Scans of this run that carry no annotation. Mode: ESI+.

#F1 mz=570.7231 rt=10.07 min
155.0804(35),
174.0730(125),
175.0711(36),
203.0946(93),
204.0935(37),
209.0345(38),
232.1147(58),
247.0495(41),
249.0630(72),
261.1387(36),
307.1094(49),
337.1086(27),
365.1455(39),
389.2549(60),
423.1943(32),
447.2977(52),
481.2332(42),
505.3378(69),
539.2786(41),
563.3805(53),
568.5004(29),
570.7243(999)

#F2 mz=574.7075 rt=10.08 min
174.0742(246),
175.0729(221),
203.0946(184),
207.0170(126),
209.0339(241),
232.1160(164),
247.0487(303),
249.0642(426),
305.0951(135),
307.1060(188),
337.1078(169),
365.1484(314),
423.1953(174),
447.2955(208),
481.2343(127),
505.3429(240),
539.2700(132),
563.3803(209),
571.0582(202),
571.3931(999),
571.7265(449),
572.0587(166)

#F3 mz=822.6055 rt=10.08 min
59.0536(50),
87.0454(356),
99.0812(227),
101.0968(105),
108.0870(606),
115.0765(411),
117.0921(999),
118.0957(79),
137.1077(281),
157.1242(390),
159.1409(69),
166.1290(199),
173.1198(70),
175.1342(648),
176.1354(70),
204.1570(76),
215.1657(72),
233.1770(370),
291.2158(99),
309.2293(99),
367.2713(114),
425.3143(91)

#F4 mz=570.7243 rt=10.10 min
155.0795(50),
174.0725(86),
175.0724(50),
203.0938(80),
204.0921(25),
209.0319(67),
232.1144(50),
247.0506(40),
249.0650(103),
251.0584(50),
261.1362(41),
307.1079(32),
337.1071(42),
365.1489(41),
389.2575(56),
423.1917(34),
447.2984(62),
505.3454(43),
539.2723(28),
561.3679(27),
563.3806(53),
570.7231(999)

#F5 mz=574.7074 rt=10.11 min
174.0734(295),
203.0938(278),
209.0349(243),
211.0257(111),
232.1160(148),
247.0510(196),
249.0641(313),
305.0905(145),
307.1062(168),
337.1041(211),
365.1458(259),
389.2556(142),
423.1897(182),
447.2998(144),
481.2318(131),
505.3403(193),
539.2821(137),
563.3820(164),
571.0583(213),
571.3919(999),
571.7247(361),
572.0583(261)

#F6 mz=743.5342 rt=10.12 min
99.0814(397),
117.0915(649),
157.1051(422),
175.1340(618),
186.1252(541),
233.1745(629),
371.2440(476),
380.2477(713),
389.2491(542),
409.2720(550),
438.2914(999),
438.7921(457),
447.2949(833),
467.3134(847),
496.3315(889),
496.8337(561),
505.3382(532),
525.3507(619),
563.3771(990),
621.4173(615),
679.4653(724),
737.5093(797)

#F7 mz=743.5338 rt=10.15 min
117.0924(881),
157.1034(457),
157.1239(609),
175.1344(646),
186.1258(734),
233.1781(570),
380.2477(584),
389.2524(918),
409.2713(722),
409.7718(519),
438.2918(999),
438.7956(423),
447.2954(968),
467.3161(891),
496.3334(919),
505.3362(717),
525.3557(515),
554.3723(482),
563.3813(456),
621.4260(563),
679.4645(542),
737.5071(819)

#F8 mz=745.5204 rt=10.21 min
117.0911(112),
157.1059(80),
175.1341(95),
233.1761(98),
380.2484(86),
389.2521(127),
409.2692(129),
438.2918(147),
438.7966(105),
447.2976(118),
467.3130(176),
496.3341(111),
496.8382(68),
505.3392(128),
525.3569(85),
525.8571(69),
554.3749(72),
621.4238(110),
679.4689(83),
737.5093(131),
738.5157(78),
745.5213(999)

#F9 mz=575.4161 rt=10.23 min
87.0452(280),
99.0805(204),
108.0865(490),
115.0760(222),
117.0924(343),
137.1083(179),
157.1229(325),
166.1290(231),
175.1336(322),
233.1768(194),
261.1135(143),
337.1075(210),
365.1354(198),
389.2528(291),
445.2788(98),
447.2976(320),
503.3213(117),
505.3373(204),
563.3828(233),
573.1725(115),
573.4420(81),
575.4234(999)

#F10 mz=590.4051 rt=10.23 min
117.0929(29),
174.0726(58),
175.1349(26),
203.0951(30),
204.0921(31),
209.0359(24),
232.1164(48),
233.1155(25),
247.0511(30),
249.0650(35),
261.1343(20),
307.1087(24),
313.2000(22),
365.1516(27),
371.2426(19),
389.2574(55),
409.2728(26),
447.2932(56),
505.3372(43),
506.3428(19),
563.3807(40),
590.4047(999)

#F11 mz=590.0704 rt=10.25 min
155.0786(20),
174.0732(61),
175.0704(22),
203.0948(51),
204.0930(22),
209.0295(29),
232.1148(40),
247.0482(35),
249.0627(38),
261.1382(34),
307.1061(25),
365.1469(24),
380.2491(25),
389.2542(56),
409.2667(28),
438.2920(21),
447.2959(62),
467.3158(24),
505.3398(49),
506.3391(21),
563.3814(46),
590.0703(999)

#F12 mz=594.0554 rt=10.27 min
174.0738(189),
175.0727(101),
203.0952(125),
204.0926(71),
207.0171(87),
209.0327(110),
232.1167(93),
247.0490(158),
249.0636(205),
251.0606(102),
307.1056(157),
365.1498(142),
423.1905(114),
447.2944(100),
481.2344(106),
505.3384(115),
539.2767(80),
563.3778(143),
590.4045(323),
590.7388(999),
591.0740(651),
591.4066(254)

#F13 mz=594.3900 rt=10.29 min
155.0813(156),
174.0740(471),
175.0705(174),
203.0953(318),
209.0323(314),
232.1143(331),
247.0480(329),
249.0636(391),
251.0627(200),
261.1360(170),
307.1050(255),
365.1504(306),
389.2538(187),
423.1915(280),
447.2962(178),
481.2317(167),
505.3392(264),
539.2755(191),
563.3829(380),
590.7377(390),
591.0738(999),
591.4098(380)

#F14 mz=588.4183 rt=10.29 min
117.0924(554),
155.0785(345),
174.0737(936),
175.0706(484),
175.1348(426),
203.0959(999),
204.0934(365),
232.1154(867),
233.1153(393),
249.0670(510),
261.1370(475),
365.1511(361),
389.2567(823),
409.2706(484),
409.7735(394),
438.2932(374),
447.2939(995),
467.3133(462),
481.2348(418),
505.3386(924),
539.2710(388),
563.3798(728)

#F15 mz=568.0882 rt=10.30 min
59.0522(42),
79.0664(46),
87.0449(366),
97.0665(37),
99.0809(216),
101.0940(44),
108.0867(69),
109.1006(30),
115.0765(120),
117.0921(522),
118.0944(39),
157.1236(121),
175.1331(218),
176.1392(34),
233.1768(119),
282.2814(46),
367.2723(42),
411.3649(999),
412.3664(139),
565.3760(36)

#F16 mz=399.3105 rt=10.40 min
115.9648(59),
116.9689(40),
117.9587(31),
144.1393(145),
149.9875(38),
396.3713(24),
396.4260(286),
397.3481(34),
397.4240(155),
399.3115(999)

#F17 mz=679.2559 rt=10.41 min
337.1066(478),
338.1081(75),
365.1383(999),
366.1420(210)

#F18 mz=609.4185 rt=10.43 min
117.0925(41),
155.0812(38),
174.0733(66),
175.1336(45),
203.0947(46),
209.0352(33),
232.1155(59),
247.0473(53),
249.0642(53),
261.1353(33),
307.1038(30),
313.1996(23),
331.2118(22),
365.1494(34),
389.2551(57),
409.2704(48),
438.7875(25),
447.2948(59),
505.3361(73),
539.2712(29),
563.3745(45),
609.4161(999)

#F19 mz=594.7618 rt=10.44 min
87.0444(418),
99.0811(475),
108.0866(999),
115.0757(502),
117.0918(995),
118.0952(166),
137.1080(413),
157.1223(574),
166.1287(205),
175.1339(611),
186.1249(130),
195.1497(133),
233.1762(412),
255.1580(145),
331.2072(149),
389.2518(363),
390.2528(128),
445.2798(154),
447.2976(480),
505.3396(538),
561.3640(202),
563.3809(356)

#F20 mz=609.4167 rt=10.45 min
155.0790(85),
174.0729(171),
175.0721(76),
175.1351(48),
203.0940(178),
204.0913(63),
209.0334(59),
232.1158(153),
233.1140(74),
247.0485(64),
249.0642(100),
261.1367(70),
289.0997(49),
389.2514(77),
409.2692(47),
447.2956(90),
481.2334(47),
505.3364(99),
539.2744(47),
563.3775(79),
597.3121(56),
609.4180(999)

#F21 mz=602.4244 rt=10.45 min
115.0759(475),
117.0914(673),
157.1041(277),
174.0728(307),
175.1334(238),
186.1261(291),
203.0945(467),
233.1756(246),
313.2000(254),
315.1586(242),
371.2450(273),
380.2482(389),
389.2527(999),
409.2721(370),
438.2930(664),
445.2825(333),
447.2960(880),
467.3128(360),
467.8135(242),
496.3332(335),
505.3385(565),
563.3802(398)

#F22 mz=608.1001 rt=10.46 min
99.0826(169),
117.0921(175),
155.0789(511),
174.0727(728),
175.0726(331),
203.0938(799),
204.0922(407),
232.1147(999),
233.1119(285),
247.0484(175),
249.0640(371),
251.0602(188),
261.1371(434),
262.1343(178),
290.1572(151),
319.1790(148),
409.2719(161),
447.2953(146),
505.3408(147),
539.2742(173),
563.3845(164),
597.3179(154)

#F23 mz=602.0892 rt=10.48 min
115.0765(261),
117.0918(595),
174.0735(456),
175.1337(487),
186.1235(271),
203.0922(339),
313.2014(258),
315.1564(259),
331.2126(282),
351.2266(334),
371.2424(280),
380.2467(406),
389.2543(961),
409.2715(591),
409.7729(319),
438.2901(444),
445.2792(258),
447.2978(999),
467.3127(474),
496.3345(313),
505.3369(655),
563.3771(410)

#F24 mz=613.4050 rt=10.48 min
174.0729(398),
175.0698(261),
203.0941(504),
204.0916(184),
209.0333(325),
232.1160(432),
247.0491(356),
249.0644(448),
261.1329(200),
305.0907(237),
307.1071(325),
365.1506(265),
423.1912(280),
447.2949(228),
481.2349(242),
505.3383(317),
563.3773(198),
597.3203(205),
609.7507(754),
610.0855(999),
610.4197(615),
610.7540(227)

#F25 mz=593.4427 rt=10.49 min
79.0653(143),
87.0446(619),
99.0817(381),
108.0864(819),
115.0763(635),
117.0916(999),
137.1075(412),
157.1223(563),
166.1295(325),
175.1342(873),
233.1761(515),
255.1544(179),
313.1987(168),
331.2078(223),
371.2416(193),
387.2439(127),
389.2517(359),
447.2951(607),
448.3023(147),
505.3357(371),
506.3445(151),
563.3796(411)

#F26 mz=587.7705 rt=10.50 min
59.0525(132),
79.0669(87),
87.0443(578),
88.0493(61),
97.0665(54),
99.0816(322),
101.0627(61),
108.0873(158),
115.0755(366),
117.0920(999),
118.0971(61),
137.1058(54),
157.1241(324),
158.1252(55),
175.1338(432),
176.1386(55),
180.9928(92),
233.1763(142),
291.2158(57),
411.3653(57),
558.0192(279),
586.0536(135)

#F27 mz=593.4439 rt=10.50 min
79.0658(201),
87.0452(580),
99.0808(373),
108.0869(999),
115.0760(460),
117.0912(854),
137.1079(434),
157.1236(541),
166.1288(278),
175.1334(680),
186.1249(130),
195.1515(164),
233.1772(376),
313.2000(118),
331.2068(130),
371.2452(169),
389.2538(372),
447.2947(485),
448.2986(179),
505.3373(366),
506.3439(147),
563.3813(361)

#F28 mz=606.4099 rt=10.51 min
117.0913(288),
155.0795(435),
174.0725(872),
175.0710(425),
203.0945(999),
204.0936(454),
209.0323(233),
232.1158(885),
233.1144(320),
249.0627(439),
251.0596(196),
261.1371(570),
290.1581(328),
365.1499(234),
380.2482(230),
389.2538(311),
447.2933(299),
467.3123(216),
481.2345(262),
505.3377(290),
539.2716(207),
563.3803(199)

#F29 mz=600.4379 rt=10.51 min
115.0759(222),
117.0918(515),
175.1343(519),
186.1260(233),
313.2013(279),
331.2124(269),
371.2418(263),
380.2481(407),
389.2537(871),
409.2683(492),
409.7760(245),
438.2905(623),
438.7923(280),
447.2957(999),
448.2963(215),
467.3136(600),
467.8179(292),
496.3339(360),
503.3248(217),
505.3365(625),
506.3376(214),
563.3815(429)

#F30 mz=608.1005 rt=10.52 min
117.0919(466),
155.0798(486),
174.0734(859),
175.0706(384),
203.0945(698),
204.0930(427),
232.1152(999),
233.1124(258),
247.0483(274),
249.0650(605),
261.1363(402),
290.1560(303),
307.1070(341),
313.2005(244),
365.1515(238),
380.2487(247),
389.2525(455),
438.2883(281),
447.2955(388),
505.3338(447),
539.2745(292),
563.3777(372)

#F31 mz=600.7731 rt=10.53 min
117.0922(659),
175.1337(250),
186.1236(206),
233.1754(237),
313.1989(255),
331.2097(229),
351.2293(232),
371.2432(204),
380.2489(403),
380.7503(225),
389.2519(783),
409.2693(602),
409.7715(251),
429.2850(241),
438.2933(505),
447.2938(999),
467.3133(319),
467.8105(296),
496.3322(261),
505.3369(580),
525.3535(220),
563.3793(500)

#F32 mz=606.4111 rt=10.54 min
117.0911(530),
155.0799(455),
174.0730(999),
175.0712(341),
175.1337(343),
203.0952(816),
204.0915(339),
232.1149(933),
249.0633(347),
261.1358(363),
371.2442(407),
380.2487(478),
389.2524(885),
409.2721(521),
438.2882(563),
447.2937(799),
467.3146(403),
467.8136(386),
496.3300(369),
496.8378(352),
505.3405(768),
563.3743(546)

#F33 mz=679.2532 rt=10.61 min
337.1058(470),
338.1115(98),
365.1385(999),
366.1422(161),
367.1426(34)

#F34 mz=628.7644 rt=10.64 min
117.0912(85),
155.0800(41),
174.0724(48),
203.0946(41),
204.0928(37),
232.1179(53),
261.1372(56),
313.2031(35),
317.1763(33),
380.2489(60),
389.2532(66),
409.2715(49),
423.1935(33),
438.2956(50),
447.2974(99),
467.3132(38),
467.8167(33),
505.3362(71),
525.3544(37),
563.3777(68),
621.4198(75),
628.7648(999)

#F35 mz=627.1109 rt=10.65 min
117.0911(127),
174.0739(75),
175.1327(77),
203.0939(87),
232.1111(73),
249.0648(103),
342.2209(69),
371.2443(79),
389.2533(114),
409.2643(65),
438.2909(97),
445.2807(82),
447.2958(133),
467.3134(92),
496.3309(70),
505.3365(150),
542.0109(74),
563.3809(150),
621.4193(121),
623.0325(110),
624.0359(999),
625.0380(135)

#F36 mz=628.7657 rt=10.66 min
117.0922(62),
155.0791(41),
174.0726(43),
175.0715(30),
175.1346(37),
203.0948(65),
232.1148(39),
261.1367(31),
317.1754(56),
331.2105(30),
351.2277(31),
380.2505(27),
389.2547(77),
409.2671(38),
438.2884(29),
447.2957(84),
467.3155(48),
496.3329(34),
505.3400(62),
563.3808(60),
621.4206(75),
628.7648(999)

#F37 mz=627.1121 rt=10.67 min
115.0763(97),
117.0919(161),
174.0736(120),
175.1330(141),
203.0931(149),
232.1158(142),
233.1746(93),
261.1361(89),
317.1756(163),
380.2473(116),
389.2545(150),
409.2720(160),
438.2905(133),
438.7922(86),
447.2952(284),
467.3129(122),
496.3336(87),
505.3380(222),
563.3811(151),
621.4219(215),
624.0364(999),
625.0394(132)

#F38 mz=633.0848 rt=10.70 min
155.0812(113),
174.0725(221),
175.0723(141),
203.0944(189),
209.0337(151),
232.1148(188),
247.0499(164),
249.0628(168),
261.1359(118),
305.0936(109),
307.1060(198),
365.1483(172),
423.1925(140),
447.2939(110),
505.3336(201),
563.3763(211),
621.4224(241),
629.0964(158),
629.4336(923),
629.7687(999),
630.1002(527),
630.4378(109)

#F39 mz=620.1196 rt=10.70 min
117.0918(57),
175.1335(49),
289.9445(52),
331.9548(84),
351.9615(67),
380.2473(44),
389.2528(70),
393.9726(177),
409.2712(53),
413.9792(93),
415.9725(123),
438.2929(53),
447.2950(85),
455.9901(147),
457.9846(55),
467.3141(52),
475.9956(196),
477.9909(354),
505.3356(63),
540.0084(999),
541.0118(107),
558.0196(346)

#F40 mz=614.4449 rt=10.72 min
87.0447(481),
99.0809(405),
108.0867(999),
115.0760(435),
117.0917(856),
137.1081(503),
157.1232(563),
166.1281(436),
175.1338(880),
186.1262(148),
195.1517(166),
233.1760(485),
313.2005(166),
331.2117(240),
389.2527(418),
429.2859(176),
447.2960(677),
487.3251(162),
505.3374(556),
506.3370(186),
563.3770(440),
564.3828(163)

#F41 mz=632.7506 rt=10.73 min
174.0724(113),
175.0711(55),
203.0948(83),
209.0339(62),
232.1154(78),
247.0490(62),
249.0627(114),
261.1356(65),
307.1055(68),
365.1479(71),
389.2527(59),
423.1908(56),
447.2961(59),
505.3378(64),
539.2731(72),
563.3793(88),
597.3176(68),
621.4195(111),
629.0995(517),
629.4336(999),
629.7681(559),
630.1041(155)

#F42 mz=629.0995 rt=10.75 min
117.0916(39),
155.0790(24),
174.0727(45),
175.1342(32),
203.0932(24),
249.0628(30),
261.1355(26),
307.1050(25),
351.2286(26),
380.2502(33),
389.2524(64),
409.2689(42),
438.2925(42),
447.2952(93),
448.3009(23),
467.3102(35),
496.3342(33),
505.3370(61),
563.3787(64),
621.4205(87),
622.4203(28),
629.0999(999)

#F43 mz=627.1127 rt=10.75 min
117.0909(301),
174.0730(286),
175.1340(212),
186.1242(192),
203.0938(235),
232.1144(234),
249.0649(148),
331.2102(171),
351.2276(158),
380.2482(256),
389.2520(433),
409.2688(274),
438.2908(286),
447.2945(596),
467.3116(238),
496.3326(191),
505.3370(386),
563.3790(359),
564.3850(153),
621.4207(492),
622.4277(157),
624.0367(999)

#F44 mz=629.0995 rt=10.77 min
117.0911(51),
174.0728(45),
175.1342(31),
186.1268(31),
203.0934(40),
232.1149(53),
249.0630(42),
313.2003(32),
331.2119(32),
371.2422(30),
389.2526(71),
409.2688(57),
438.2887(48),
447.2928(109),
467.3098(51),
496.3315(36),
505.3370(89),
525.3536(30),
539.2740(31),
563.3802(88),
621.4229(77),
629.0990(999)

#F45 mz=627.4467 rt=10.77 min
117.0913(460),
155.0806(217),
174.0729(313),
175.1345(280),
203.0928(303),
232.1146(451),
233.1758(254),
313.2002(231),
331.2118(221),
380.2477(366),
389.2527(522),
409.2696(422),
438.2918(440),
447.2943(749),
467.3127(325),
467.8136(200),
496.3365(282),
505.3371(613),
525.3513(198),
563.3762(454),
621.4211(581),
624.0349(999)

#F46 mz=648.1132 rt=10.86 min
115.0744(37),
174.0730(64),
203.0960(41),
232.1118(57),
233.1115(33),
313.2002(40),
337.1065(229),
380.2474(68),
389.2540(86),
409.2664(57),
438.2924(33),
445.2777(45),
447.2947(99),
467.3105(39),
467.8159(39),
496.3330(42),
503.3303(36),
505.3373(70),
525.3599(50),
563.3787(64),
621.4196(83),
648.1119(999)

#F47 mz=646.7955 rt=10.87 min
99.0815(368),
115.0756(452),
117.0903(464),
157.1028(329),
174.0744(439),
203.0929(471),
232.1146(450),
313.1967(420),
331.2112(334),
337.1080(999),
380.2504(401),
389.2532(694),
409.2715(432),
438.2900(684),
447.2953(834),
467.3144(492),
467.8134(383),
496.3325(321),
505.3405(685),
563.3766(660),
621.4188(641),
622.4302(325)

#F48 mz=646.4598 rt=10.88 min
115.0762(450),
117.0917(539),
157.1028(408),
174.0732(349),
175.1329(435),
232.1146(414),
313.1989(410),
337.1072(609),
371.2437(353),
380.2464(361),
389.2528(997),
409.2707(620),
438.2910(822),
447.2953(999),
448.2983(347),
467.3091(817),
467.8134(430),
496.3339(483),
505.3377(786),
554.3764(360),
563.3812(904),
621.4228(940)

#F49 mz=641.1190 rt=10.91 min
115.0752(454),
117.0917(799),
157.1233(268),
175.1335(502),
186.1261(284),
313.1974(288),
351.2272(499),
380.2459(509),
389.2520(999),
409.2696(555),
438.2905(785),
438.7927(310),
447.2964(953),
467.3128(567),
467.8148(306),
496.3334(412),
505.3383(728),
563.3777(563),
621.4204(582),
638.0939(315),
638.4312(265),
638.7663(286)

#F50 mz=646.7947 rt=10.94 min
117.0917(730),
175.1337(675),
186.1261(366),
203.0930(334),
232.1145(390),
233.1756(318),
331.2112(301),
371.2412(305),
380.2480(447),
389.2528(822),
409.2690(672),
409.7715(327),
438.2914(754),
447.2954(956),
467.3110(593),
467.8134(434),
496.3314(365),
505.3373(912),
525.3572(409),
563.3797(857),
621.4217(999),
622.4229(345)

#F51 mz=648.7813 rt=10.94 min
117.0916(66),
175.1341(66),
186.1254(56),
203.0944(42),
313.2002(53),
337.1056(95),
351.2270(46),
371.2448(42),
380.2473(91),
389.2530(125),
409.2697(99),
438.2891(91),
438.7937(44),
447.2948(144),
467.3118(99),
496.3306(72),
505.3368(115),
525.3549(52),
563.3794(112),
621.4221(139),
622.4254(44),
648.7804(999)

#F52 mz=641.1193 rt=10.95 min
115.0760(274),
117.0917(705),
175.1333(375),
186.1257(262),
233.1753(322),
313.1991(280),
331.2114(245),
351.2256(306),
380.2502(402),
389.2530(812),
409.2687(739),
409.7735(283),
438.2912(583),
438.7936(249),
447.2953(999),
467.3118(588),
467.8125(306),
496.3329(457),
505.3367(758),
525.3552(254),
563.3802(493),
621.4225(504)

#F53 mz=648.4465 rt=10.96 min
117.0915(49),
175.1332(42),
186.1249(26),
203.0932(27),
313.1997(33),
337.1078(44),
371.2425(26),
380.2488(47),
389.2528(61),
409.2702(50),
438.2914(62),
438.7961(28),
447.2954(94),
467.3116(40),
467.8133(28),
496.3328(41),
505.3369(64),
525.3543(28),
563.3792(75),
621.4238(87),
622.4250(24),
648.4471(999)

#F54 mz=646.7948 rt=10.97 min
117.0918(494),
175.1340(366),
313.1998(314),
331.2105(259),
337.1062(278),
351.2287(258),
371.2433(282),
380.2476(453),
389.2524(734),
409.2708(497),
438.2913(539),
438.7925(322),
447.2931(999),
467.3125(630),
467.8134(265),
496.3344(302),
496.8356(267),
505.3375(706),
525.3571(288),
563.3796(676),
621.4219(713),
622.4290(256)

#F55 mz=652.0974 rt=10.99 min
174.0725(73),
203.0938(74),
209.0315(59),
232.1154(65),
247.0505(45),
249.0628(96),
307.1044(51),
337.1069(169),
365.1466(57),
423.1881(45),
481.2303(42),
505.3358(56),
539.2775(46),
563.3786(74),
597.3138(42),
621.4186(73),
648.1143(88),
648.4474(826),
648.7803(999),
649.1151(646),
649.4492(190),
649.7830(74)

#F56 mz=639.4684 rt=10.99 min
117.0919(768),
157.1243(307),
175.1349(590),
186.1257(438),
233.1773(420),
313.2013(369),
331.2107(342),
351.2276(467),
380.2480(569),
389.2522(898),
409.2682(652),
438.2912(934),
438.7942(469),
447.2950(999),
467.3134(694),
467.8133(437),
496.3308(570),
496.8353(301),
505.3386(632),
525.3547(424),
563.3784(567),
621.4220(614)

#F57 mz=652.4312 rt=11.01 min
174.0733(329),
175.0717(164),
203.0959(242),
209.0320(171),
232.1148(264),
247.0487(183),
249.0622(248),
305.0909(156),
307.1057(190),
337.1065(561),
365.1500(195),
423.1906(161),
447.2963(142),
481.2336(153),
505.3391(224),
563.3808(187),
621.4233(273),
648.4475(140),
648.7848(986),
649.1146(999),
649.4526(543),
649.7857(172)

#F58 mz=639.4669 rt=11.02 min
117.0924(934),
175.1340(672),
186.1258(385),
233.1757(368),
313.1995(419),
351.2243(398),
380.2486(619),
389.2528(929),
409.2699(754),
409.7727(445),
438.2902(805),
438.7941(441),
447.2957(999),
448.2986(369),
467.3143(766),
467.8144(352),
496.3327(564),
496.8347(343),
505.3372(799),
525.3546(338),
563.3821(533),
621.4195(529)

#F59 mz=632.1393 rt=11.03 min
87.0457(341),
99.0812(368),
108.0877(999),
115.0755(407),
117.0916(737),
137.1075(366),
157.1241(430),
166.1279(337),
175.1333(598),
176.1402(140),
195.1521(119),
233.1756(344),
313.2023(113),
331.2086(126),
371.2405(196),
389.2521(258),
429.2870(115),
447.2955(346),
448.2955(114),
505.3371(391),
563.3783(205),
621.4207(211)

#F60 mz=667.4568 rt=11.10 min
115.0755(61),
117.0912(87),
174.0697(45),
175.1336(45),
203.0951(70),
261.1377(46),
290.1568(46),
313.1976(40),
351.2249(46),
380.2495(58),
389.2540(82),
409.2706(78),
438.2867(67),
445.2766(39),
447.2941(85),
467.3121(58),
496.3295(49),
505.3363(86),
525.3582(40),
563.3749(84),
621.4177(54),
667.4592(999)

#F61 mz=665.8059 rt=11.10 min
115.0753(693),
117.0933(465),
174.0727(500),
175.1329(513),
186.1255(472),
203.0944(428),
233.1780(548),
313.2014(484),
331.2112(479),
365.1394(507),
389.2532(461),
409.2717(714),
438.2932(603),
447.2927(999),
467.8165(460),
496.3293(750),
503.3220(414),
505.3397(804),
561.3643(426),
563.3745(552),
621.4222(672),
663.4675(539)

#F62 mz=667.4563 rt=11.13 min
99.0811(43),
115.0752(37),
117.0913(43),
186.1259(43),
232.1148(43),
313.1962(33),
331.2122(37),
380.2463(49),
389.2534(72),
409.2739(66),
438.2905(75),
438.7895(35),
447.2945(78),
467.3136(82),
496.3318(45),
503.3208(41),
505.3359(83),
554.3746(34),
563.3792(59),
621.4203(78),
622.4229(32),
667.4589(999)

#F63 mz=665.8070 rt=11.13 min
115.0769(516),
117.0916(436),
157.1226(382),
175.1322(430),
186.1258(366),
233.1762(341),
313.2010(351),
380.2503(644),
389.2542(611),
409.2679(721),
438.2923(719),
438.7931(355),
447.2962(999),
467.3106(583),
467.8135(284),
496.3349(520),
496.8382(302),
505.3376(743),
525.3523(566),
561.3603(336),
563.3770(632),
621.4186(586)

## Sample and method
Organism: Homo sapiens
Acquired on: maXis
Preparation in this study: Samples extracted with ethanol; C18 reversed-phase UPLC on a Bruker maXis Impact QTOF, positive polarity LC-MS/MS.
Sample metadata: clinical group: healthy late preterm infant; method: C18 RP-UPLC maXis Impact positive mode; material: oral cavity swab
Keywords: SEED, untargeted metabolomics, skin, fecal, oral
